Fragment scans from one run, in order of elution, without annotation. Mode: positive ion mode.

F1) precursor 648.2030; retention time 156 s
m/z | norm. int.
---: | ---:
97.028 | 100
288.160 | 50
306.171 | 999
307.174 | 222
438.211 | 63
500.166 | 64
518.177 | 730
519.190 | 157
520.183 | 67
648.205 | 526

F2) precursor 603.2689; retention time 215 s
m/z | norm. int.
---: | ---:
227.059 | 240
228.061 | 28
245.070 | 393
246.073 | 38
263.081 | 612
264.084 | 56
281.091 | 42
415.164 | 999
416.167 | 228
417.170 | 45
433.175 | 49

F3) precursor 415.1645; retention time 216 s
m/z | norm. int.
---: | ---:
84.080 | 21
153.020 | 44
171.033 | 35
189.044 | 51
197.049 | 29
209.048 | 190
227.058 | 548
228.062 | 56
245.070 | 999
246.073 | 106
263.080 | 732
264.083 | 81
281.091 | 59
413.249 | 39
415.161 | 66

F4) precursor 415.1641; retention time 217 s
m/z | norm. int.
---: | ---:
138.054 | 42
143.089 | 51
154.123 | 44
171.035 | 46
181.081 | 46
209.047 | 130
209.082 | 47
217.085 | 47
222.074 | 48
225.071 | 67
225.107 | 80
227.029 | 52
227.059 | 727
245.069 | 999
246.068 | 96
263.080 | 641
264.081 | 71
267.103 | 44
277.090 | 80
281.094 | 56
289.106 | 62
325.072 | 52
333.112 | 44
347.112 | 46
395.211 | 53
412.256 | 60
413.236 | 91
415.165 | 124

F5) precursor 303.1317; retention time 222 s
m/z | norm. int.
---: | ---:
93.071 | 70
121.064 | 72
122.059 | 76
136.069 | 81
138.090 | 62
143.084 | 64
164.070 | 227
174.092 | 71
183.081 | 73
188.109 | 90
189.101 | 62
201.139 | 68
202.089 | 101
202.120 | 62
211.074 | 207
212.081 | 79
212.107 | 82
214.118 | 79
229.097 | 77
229.134 | 584
230.117 | 238
242.105 | 90
257.128 | 999
258.115 | 269
259.112 | 138
275.143 | 77
285.127 | 81
301.189 | 73

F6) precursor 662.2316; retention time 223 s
m/z | norm. int.
---: | ---:
249.091 | 31
253.086 | 28
267.102 | 221
268.105 | 40
285.113 | 26
295.096 | 999
296.100 | 193
297.103 | 29
313.107 | 110
314.110 | 23

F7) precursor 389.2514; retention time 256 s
m/z | norm. int.
---: | ---:
121.099 | 35
133.101 | 31
145.097 | 33
147.083 | 40
163.072 | 31
299.105 | 33
313.106 | 36
389.251 | 999

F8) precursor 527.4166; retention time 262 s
m/z | norm. int.
---: | ---:
84.078 | 23
100.075 | 132
101.080 | 29
112.110 | 20
124.078 | 25
151.082 | 19
154.121 | 30
171.150 | 302
172.152 | 36
283.103 | 20
285.085 | 19
287.247 | 32
297.252 | 20
298.238 | 185
299.242 | 20
303.136 | 22
315.129 | 24
335.111 | 23
369.313 | 40
378.183 | 23
411.324 | 36
428.355 | 22
467.388 | 31
485.414 | 22
509.411 | 36
510.405 | 43
524.344 | 19
527.416 | 999

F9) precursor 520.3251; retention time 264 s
m/z | norm. int.
---: | ---:
84.081 | 24
123.115 | 20
137.062 | 26
142.066 | 22
151.076 | 21
179.070 | 30
179.105 | 31
180.102 | 20
191.147 | 25
235.114 | 25
267.143 | 25
307.159 | 22
331.184 | 20
384.251 | 35
402.269 | 53
420.280 | 48
421.278 | 27
457.127 | 32
517.276 | 31
517.328 | 33
518.315 | 33
520.329 | 999

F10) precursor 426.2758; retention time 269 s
m/z | norm. int.
---: | ---:
83.086 | 38
93.070 | 27
98.097 | 35
100.075 | 29
118.085 | 36
122.096 | 136
124.109 | 37
126.090 | 94
131.084 | 26
140.107 | 39
144.102 | 56
150.090 | 34
158.116 | 35
163.109 | 24
166.085 | 28
178.084 | 41
180.100 | 43
213.136 | 25
224.165 | 29
228.159 | 35
271.151 | 23
272.151 | 87
300.183 | 140
301.192 | 999
302.197 | 188
303.174 | 51
406.226 | 31
426.276 | 377

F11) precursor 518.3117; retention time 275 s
m/z | norm. int.
---: | ---:
97.066 | 36
101.059 | 59
123.044 | 51
131.087 | 37
138.058 | 36
144.081 | 82
145.100 | 49
163.110 | 44
175.112 | 43
188.069 | 52
197.080 | 43
232.127 | 51
244.169 | 39
282.151 | 55
329.153 | 39
382.240 | 101
400.251 | 106
404.276 | 52
418.262 | 40
419.263 | 67
475.314 | 91
476.313 | 47
501.295 | 47
502.287 | 53
502.324 | 39
515.260 | 47
516.289 | 37
518.309 | 999

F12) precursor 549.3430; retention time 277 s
m/z | norm. int.
---: | ---:
227.154 | 32
299.177 | 408
300.183 | 999
301.186 | 229
302.190 | 22
424.261 | 112
425.266 | 209
426.275 | 67
547.338 | 25
549.345 | 352

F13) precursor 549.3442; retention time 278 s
m/z | norm. int.
---: | ---:
299.177 | 420
300.183 | 999
301.186 | 187
424.260 | 73
425.267 | 175
426.270 | 59
547.362 | 23
549.343 | 239

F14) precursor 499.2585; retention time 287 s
m/z | norm. int.
---: | ---:
213.082 | 22
231.089 | 37
251.094 | 91
257.105 | 29
269.105 | 486
270.109 | 50
287.117 | 684
288.121 | 98
305.127 | 999
306.131 | 135
323.137 | 66
404.280 | 21
499.257 | 135

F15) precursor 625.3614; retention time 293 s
m/z | norm. int.
---: | ---:
156.175 | 39
295.108 | 51
393.974 | 34
413.978 | 23
455.984 | 30
475.998 | 30
477.989 | 50
540.007 | 127
541.012 | 27
558.018 | 49
622.029 | 999
623.032 | 235

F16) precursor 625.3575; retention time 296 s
m/z | norm. int.
---: | ---:
331.951 | 20
393.971 | 29
455.988 | 27
475.994 | 23
477.991 | 52
540.007 | 124
541.010 | 27
558.017 | 38
622.029 | 999
623.031 | 237

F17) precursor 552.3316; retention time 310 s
m/z | norm. int.
---: | ---:
103.055 | 8
131.049 | 16
133.102 | 9
137.054 | 8
267.124 | 8
368.258 | 8
386.271 | 26
404.279 | 23
405.281 | 8
516.312 | 31
517.314 | 24
534.322 | 382
535.326 | 139
536.330 | 23
552.332 | 999

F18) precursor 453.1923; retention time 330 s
m/z | norm. int.
---: | ---:
107.082 | 60
123.114 | 53
145.100 | 49
146.060 | 162
173.133 | 72
295.121 | 47
423.213 | 54
450.281 | 79
451.293 | 54
453.190 | 999

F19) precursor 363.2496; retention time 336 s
m/z | norm. int.
---: | ---:
344.298 | 22
363.251 | 999

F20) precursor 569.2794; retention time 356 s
m/z | norm. int.
---: | ---:
121.104 | 58
123.042 | 51
135.079 | 60
145.104 | 47
163.150 | 43
181.083 | 80
195.098 | 70
200.144 | 49
209.081 | 58
237.111 | 80
238.249 | 47
239.132 | 49
240.106 | 44
256.128 | 87
267.118 | 51
269.130 | 43
281.125 | 51
295.152 | 49
299.197 | 47
307.151 | 49
495.277 | 50
523.240 | 50
549.331 | 47
555.255 | 59
566.314 | 57
567.265 | 85
567.376 | 48
569.279 | 999

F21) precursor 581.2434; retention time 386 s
m/z | norm. int.
---: | ---:
123.081 | 43
125.095 | 32
195.094 | 33
223.085 | 41
265.141 | 31
269.095 | 31
293.128 | 43
329.211 | 30
351.291 | 41
393.185 | 30
397.203 | 64
508.217 | 162
509.219 | 39
521.240 | 35
522.215 | 49
537.216 | 31
579.213 | 44
579.314 | 37
579.356 | 30
581.239 | 999

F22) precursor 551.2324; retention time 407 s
m/z | norm. int.
---: | ---:
95.050 | 14
165.090 | 12
179.068 | 24
209.079 | 12
229.090 | 13
233.153 | 12
237.113 | 14
478.198 | 18
479.239 | 52
480.253 | 31
492.213 | 45
493.218 | 16
506.247 | 17
507.235 | 36
508.209 | 13
523.231 | 53
525.236 | 12
549.299 | 34
549.384 | 13
551.230 | 999

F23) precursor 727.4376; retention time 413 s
m/z | norm. int.
---: | ---:
89.058 | 36
102.067 | 30
133.086 | 55
155.102 | 15
166.087 | 18
181.081 | 24
247.203 | 20
251.125 | 21
291.236 | 32
349.200 | 16
367.171 | 18
385.192 | 15
411.178 | 18
683.411 | 18
683.907 | 50
684.404 | 36
714.331 | 15
724.442 | 26
727.436 | 999

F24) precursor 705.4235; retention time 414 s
m/z | norm. int.
---: | ---:
80.053 | 17
89.060 | 18
133.085 | 37
177.109 | 37
247.206 | 30
253.114 | 14
255.116 | 14
291.234 | 33
699.633 | 16
703.442 | 19
705.421 | 999

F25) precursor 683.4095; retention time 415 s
m/z | norm. int.
---: | ---:
89.059 | 17
102.066 | 18
123.039 | 34
124.082 | 16
133.085 | 50
137.059 | 20
163.113 | 22
165.090 | 26
183.114 | 18
197.079 | 17
217.083 | 17
353.186 | 16
385.181 | 19
451.223 | 21
489.249 | 16
495.253 | 16
497.269 | 17
663.427 | 23
680.400 | 25
681.399 | 35
683.409 | 999

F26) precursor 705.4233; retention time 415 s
m/z | norm. int.
---: | ---:
87.043 | 32
133.089 | 40
166.095 | 27
247.207 | 24
269.137 | 19
702.397 | 20
702.490 | 19
705.420 | 999

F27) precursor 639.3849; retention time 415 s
m/z | norm. int.
---: | ---:
89.058 | 21
93.070 | 20
133.086 | 29
144.075 | 39
181.081 | 19
211.092 | 32
237.111 | 24
245.033 | 22
269.135 | 21
295.154 | 40
329.156 | 22
341.206 | 24
347.143 | 19
375.196 | 19
636.380 | 26
636.880 | 29
637.364 | 32
637.409 | 32
637.440 | 57
639.382 | 999

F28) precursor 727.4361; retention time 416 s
m/z | norm. int.
---: | ---:
89.063 | 39
123.041 | 36
133.085 | 31
177.109 | 32
179.103 | 31
237.112 | 62
309.135 | 31
331.082 | 32
385.190 | 35
401.209 | 31
441.210 | 46
479.257 | 36
683.401 | 44
724.413 | 30
725.409 | 51
725.517 | 34
727.435 | 999

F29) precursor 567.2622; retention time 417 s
m/z | norm. int.
---: | ---:
506.235 | 22
539.267 | 20
565.245 | 999
567.258 | 231

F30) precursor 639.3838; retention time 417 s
m/z | norm. int.
---: | ---:
105.069 | 56
123.041 | 54
133.086 | 53
297.135 | 39
311.123 | 46
311.151 | 51
339.222 | 93
341.202 | 54
357.234 | 116
358.238 | 45
637.409 | 65
637.444 | 128
639.382 | 999

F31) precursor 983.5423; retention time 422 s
m/z | norm. int.
---: | ---:
983.289 | 62
983.470 | 77
983.540 | 999

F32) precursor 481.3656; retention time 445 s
m/z | norm. int.
---: | ---:
107.083 | 52
137.057 | 51
179.069 | 80
179.106 | 49
209.075 | 55
221.113 | 68
223.097 | 69
237.110 | 110
251.121 | 49
295.154 | 124
425.219 | 71
479.350 | 54
481.368 | 999

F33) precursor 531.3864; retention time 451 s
m/z | norm. int.
---: | ---:
95.083 | 69
123.042 | 46
137.057 | 73
147.083 | 43
151.074 | 44
181.085 | 60
193.087 | 45
239.114 | 44
281.131 | 43
528.416 | 62
529.354 | 79
531.387 | 999

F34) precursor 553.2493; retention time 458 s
m/z | norm. int.
---: | ---:
123.040 | 52
137.058 | 85
181.084 | 85
193.084 | 93
221.115 | 49
237.108 | 83
293.131 | 76
295.151 | 45
337.167 | 47
379.173 | 44
463.252 | 72
465.228 | 75
466.237 | 53
478.242 | 96
481.262 | 122
482.257 | 43
491.242 | 56
507.231 | 48
509.257 | 341
510.252 | 95
525.251 | 211
526.253 | 116
533.263 | 113
535.233 | 49
550.630 | 54
551.266 | 999
551.364 | 95
553.248 | 621

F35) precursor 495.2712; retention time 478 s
m/z | norm. int.
---: | ---:
109.102 | 38
111.079 | 42
121.061 | 54
123.043 | 70
149.127 | 49
179.103 | 52
193.087 | 101
207.100 | 46
209.085 | 38
237.109 | 55
251.042 | 50
251.089 | 47
295.154 | 50
309.166 | 49
379.281 | 42
433.332 | 39
436.262 | 101
441.216 | 123
493.243 | 59
495.275 | 999

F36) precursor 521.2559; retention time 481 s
m/z | norm. int.
---: | ---:
123.041 | 9
419.227 | 10
433.213 | 9
434.246 | 10
448.217 | 14
449.271 | 42
450.275 | 13
461.235 | 7
462.242 | 56
463.243 | 25
464.228 | 5
478.233 | 10
492.210 | 5
493.261 | 42
506.242 | 5
519.161 | 5
519.262 | 232
521.255 | 999

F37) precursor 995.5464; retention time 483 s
m/z | norm. int.
---: | ---:
137.057 | 72
225.111 | 37
520.251 | 45
521.199 | 36
521.255 | 999
522.260 | 361
523.268 | 147

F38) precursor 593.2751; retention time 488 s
m/z | norm. int.
---: | ---:
97.067 | 70
123.042 | 90
123.079 | 53
163.069 | 96
177.088 | 50
181.085 | 67
209.082 | 65
251.089 | 71
253.139 | 58
309.137 | 50
313.132 | 55
533.256 | 105
535.268 | 70
590.394 | 71
591.267 | 131
591.377 | 60
593.276 | 999

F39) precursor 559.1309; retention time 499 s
m/z | norm. int.
---: | ---:
123.042 | 84
137.056 | 32
179.067 | 63
181.085 | 94
193.087 | 44
195.106 | 58
197.079 | 34
211.092 | 39
223.064 | 32
223.095 | 65
224.062 | 28
225.057 | 53
235.132 | 30
237.107 | 54
251.121 | 38
295.108 | 29
295.150 | 45
299.069 | 27
301.211 | 66
311.158 | 27
356.059 | 32
385.177 | 31
503.408 | 33
557.250 | 28
557.303 | 66
557.378 | 44
559.130 | 999

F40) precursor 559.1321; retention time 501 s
m/z | norm. int.
---: | ---:
80.948 | 54
123.042 | 140
137.059 | 64
181.085 | 104
197.079 | 54
237.109 | 65
251.124 | 70
295.152 | 77
301.210 | 95
341.161 | 55
356.071 | 57
357.067 | 103
369.192 | 60
515.273 | 53
557.256 | 169
557.426 | 74
559.134 | 999

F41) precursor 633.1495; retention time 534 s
m/z | norm. int.
---: | ---:
123.041 | 111
137.056 | 69
181.081 | 56
195.098 | 30
197.079 | 65
209.077 | 34
221.116 | 26
223.067 | 27
224.061 | 35
235.132 | 32
237.108 | 30
253.106 | 25
271.119 | 29
277.142 | 24
295.150 | 42
299.066 | 48
300.063 | 31
311.147 | 40
323.151 | 25
329.245 | 56
351.163 | 25
355.070 | 34
357.068 | 70
361.030 | 28
631.341 | 36
631.446 | 36
631.484 | 23
633.148 | 999

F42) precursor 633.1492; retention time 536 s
m/z | norm. int.
---: | ---:
123.041 | 57
157.024 | 45
181.079 | 54
193.082 | 69
195.100 | 98
197.076 | 59
207.063 | 40
209.083 | 50
211.096 | 46
237.109 | 145
293.140 | 42
295.115 | 39
295.153 | 115
311.149 | 46
327.138 | 46
327.177 | 52
329.154 | 89
329.245 | 42
356.065 | 42
357.068 | 114
363.171 | 41
385.181 | 40
391.215 | 47
631.332 | 65
631.392 | 48
631.449 | 100
633.151 | 999

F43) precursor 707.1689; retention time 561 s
m/z | norm. int.
---: | ---:
123.041 | 45
123.078 | 20
163.074 | 23
165.086 | 24
181.082 | 29
184.887 | 25
197.078 | 43
211.092 | 24
223.095 | 53
235.130 | 38
251.124 | 20
295.147 | 49
301.060 | 33
311.149 | 36
323.149 | 26
329.160 | 28
337.160 | 24
351.178 | 32
355.073 | 44
356.065 | 22
357.067 | 41
361.034 | 30
381.188 | 44
385.183 | 21
393.181 | 21
429.095 | 28
705.368 | 22
707.167 | 999

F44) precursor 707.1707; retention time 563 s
m/z | norm. int.
---: | ---:
91.057 | 17
123.042 | 33
179.069 | 12
195.097 | 17
197.078 | 16
209.078 | 13
210.079 | 11
211.094 | 17
223.064 | 14
225.059 | 16
237.111 | 19
268.003 | 14
287.087 | 15
297.078 | 15
301.058 | 15
323.155 | 14
343.017 | 14
351.177 | 17
355.070 | 17
356.073 | 39
357.068 | 40
361.030 | 19
361.160 | 14
367.175 | 16
373.098 | 12
431.087 | 12
705.471 | 12
707.167 | 999

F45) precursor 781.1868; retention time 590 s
m/z | norm. int.
---: | ---:
80.948 | 17
123.040 | 45
137.058 | 21
181.081 | 29
193.087 | 28
195.099 | 21
197.079 | 24
221.114 | 18
225.062 | 20
237.112 | 38
251.126 | 26
267.125 | 17
295.151 | 19
299.065 | 44
301.062 | 18
315.150 | 19
327.141 | 28
329.948 | 20
336.179 | 17
355.067 | 53
356.071 | 62
357.069 | 39
359.026 | 24
361.032 | 21
413.187 | 20
429.086 | 23
432.080 | 20
781.188 | 999

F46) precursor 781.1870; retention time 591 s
m/z | norm. int.
---: | ---:
123.042 | 48
179.072 | 25
181.084 | 52
195.101 | 38
197.076 | 26
209.076 | 28
211.095 | 33
225.071 | 25
237.114 | 74
251.124 | 25
255.121 | 35
295.155 | 43
300.057 | 38
302.057 | 25
351.177 | 33
355.072 | 55
356.069 | 51
357.068 | 34
358.073 | 29
359.027 | 41
381.204 | 30
383.184 | 25
397.204 | 25
401.214 | 23
425.208 | 24
431.088 | 35
439.232 | 31
781.187 | 999

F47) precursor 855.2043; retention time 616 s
m/z | norm. int.
---: | ---:
123.042 | 95
137.058 | 46
149.043 | 55
195.102 | 46
205.046 | 39
209.078 | 45
211.097 | 42
237.109 | 51
253.101 | 67
283.116 | 60
295.158 | 43
299.059 | 59
341.015 | 39
342.016 | 40
355.067 | 183
356.069 | 143
357.068 | 120
358.067 | 65
365.191 | 47
369.184 | 62
395.186 | 46
429.086 | 40
431.083 | 39
439.240 | 39
509.249 | 38
853.471 | 93
853.592 | 44
855.209 | 999

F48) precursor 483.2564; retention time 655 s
m/z | norm. int.
---: | ---:
121.063 | 151
123.041 | 460
137.058 | 235
177.087 | 169
179.069 | 505
179.104 | 192
181.083 | 451
183.062 | 151
193.084 | 254
195.098 | 426
197.079 | 289
209.079 | 251
221.116 | 181
223.094 | 228
235.128 | 318
237.110 | 999
238.117 | 195
251.091 | 210
251.125 | 189
253.104 | 141
277.138 | 157
293.172 | 162
295.151 | 560
309.171 | 177
311.144 | 145
353.195 | 227
481.266 | 353
483.259 | 336

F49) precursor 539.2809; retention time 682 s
m/z | norm. int.
---: | ---:
123.042 | 115
137.056 | 76
177.088 | 63
179.069 | 74
179.102 | 66
181.083 | 80
193.083 | 58
195.099 | 77
197.076 | 57
209.079 | 92
223.095 | 62
235.131 | 95
237.110 | 268
251.125 | 80
253.103 | 51
281.296 | 127
282.279 | 999
283.282 | 255
293.134 | 51
295.118 | 49
295.150 | 98
299.307 | 152
335.185 | 49
353.192 | 48
536.607 | 49
537.257 | 117
537.542 | 62
539.282 | 102

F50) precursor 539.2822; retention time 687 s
m/z | norm. int.
---: | ---:
123.041 | 358
137.058 | 178
158.963 | 85
163.073 | 94
181.084 | 222
193.082 | 147
195.100 | 185
209.078 | 162
221.114 | 115
223.091 | 83
235.129 | 167
237.109 | 314
249.112 | 78
251.126 | 135
267.122 | 86
281.295 | 170
282.279 | 999
283.280 | 172
293.133 | 127
295.151 | 215
299.306 | 200
309.130 | 87
309.166 | 102
351.176 | 94
353.190 | 99
537.259 | 127
537.302 | 144
539.283 | 234

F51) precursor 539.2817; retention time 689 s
m/z | norm. int.
---: | ---:
123.042 | 485
137.055 | 203
177.088 | 148
181.083 | 272
193.082 | 138
195.098 | 310
197.079 | 149
205.083 | 129
209.080 | 305
223.092 | 192
235.129 | 223
237.111 | 650
251.124 | 160
253.106 | 177
253.141 | 126
263.127 | 131
277.142 | 206
279.122 | 134
281.292 | 234
282.279 | 999
283.283 | 199
295.152 | 575
299.302 | 147
351.178 | 200
353.191 | 168
537.259 | 278
537.304 | 210
539.280 | 203

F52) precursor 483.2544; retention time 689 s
m/z | norm. int.
---: | ---:
123.041 | 679
137.056 | 293
163.073 | 157
164.078 | 163
177.089 | 191
179.069 | 465
179.101 | 203
181.084 | 486
193.083 | 371
195.098 | 542
197.076 | 219
209.076 | 336
221.114 | 244
223.094 | 347
235.131 | 553
237.109 | 999
251.088 | 157
251.127 | 213
255.121 | 164
265.104 | 213
293.138 | 336
295.150 | 404
309.172 | 172
311.145 | 184
351.175 | 153
353.195 | 206
481.243 | 326
483.256 | 328

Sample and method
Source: Ceratotherium simum simum
Instrument: maXis
Preparation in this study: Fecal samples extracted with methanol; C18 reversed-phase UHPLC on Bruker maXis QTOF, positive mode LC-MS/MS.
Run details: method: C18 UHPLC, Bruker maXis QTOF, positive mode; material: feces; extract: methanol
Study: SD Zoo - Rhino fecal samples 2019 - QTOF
